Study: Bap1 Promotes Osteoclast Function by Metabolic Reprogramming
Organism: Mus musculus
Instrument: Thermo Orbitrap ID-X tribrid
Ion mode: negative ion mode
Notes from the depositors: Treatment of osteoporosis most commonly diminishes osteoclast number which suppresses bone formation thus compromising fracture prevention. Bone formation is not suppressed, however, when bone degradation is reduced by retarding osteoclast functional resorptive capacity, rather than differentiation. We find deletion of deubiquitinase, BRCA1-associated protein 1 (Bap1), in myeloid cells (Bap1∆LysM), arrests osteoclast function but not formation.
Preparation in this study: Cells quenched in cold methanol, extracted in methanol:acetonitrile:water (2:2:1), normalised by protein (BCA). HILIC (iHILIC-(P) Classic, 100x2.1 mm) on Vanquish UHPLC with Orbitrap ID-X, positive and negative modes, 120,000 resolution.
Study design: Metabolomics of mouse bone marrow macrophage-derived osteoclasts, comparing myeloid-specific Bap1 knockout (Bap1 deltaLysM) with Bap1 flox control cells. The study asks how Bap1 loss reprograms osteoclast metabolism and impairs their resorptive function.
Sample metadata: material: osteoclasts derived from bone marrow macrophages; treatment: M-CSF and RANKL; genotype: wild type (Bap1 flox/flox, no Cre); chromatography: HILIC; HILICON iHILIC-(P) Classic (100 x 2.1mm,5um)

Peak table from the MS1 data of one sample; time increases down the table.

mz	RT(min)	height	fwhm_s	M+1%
143.035	4.81	1.7e4	21	-
259.105	4.81	1.4e4	7	-
71.014	4.81	1.3e4	12	-
411.188	4.81	1.2e4	7	-
288.120	4.81	8.5e3	7	-
242.052	4.81	8.3e3	10	-
340.045	4.81	7.2e3	5	-
127.051	4.81	7.1e3	16	-
283.078	4.81	6.0e3	14	-
137.036	4.81	6.0e3	31	-
348.087	4.81	5.9e3	10	-
414.273	4.81	5.8e3	9	-
246.018	4.81	5.5e3	7	-
444.283	4.81	5.5e3	9	-
201.077	4.81	5.0e3	16	-
428.251	4.81	4.9e3	7	-
189.077	4.81	4.4e3	16	-
141.020	4.81	4.4e3	14	-
553.262	4.81	4.2e3	10	-
203.056	4.81	3.9e3	10	-
187.061	4.81	3.6e3	24	-
154.087	4.81	3.5e3	28	-
550.289	4.81	3.3e3	7	-
363.203	4.81	3.0e3	7	-
151.051	4.81	3.0e3	22	-
245.093	4.81	2.7e3	19	-
470.263	4.81	2.6e3	7	-
199.134	4.81	2.5e3	10	-
122.036	4.81	2.5e3	21	-
118.030	4.81	2.4e3	24	-
486.305	4.81	2.0e3	7	-
391.571	4.84	2.8e4	7	-
101.024	4.84	2.7e4	15	-
242.080	4.84	2.1e4	9	-
784.152	4.84	1.7e4	10	-
188.068	4.84	1.6e4	7	-
353.089	4.84	1.1e4	9	-
119.035	4.84	9.3e3	21	-
474.221	4.84	8.3e3	10	-
392.073	4.84	6.4e3	9	-
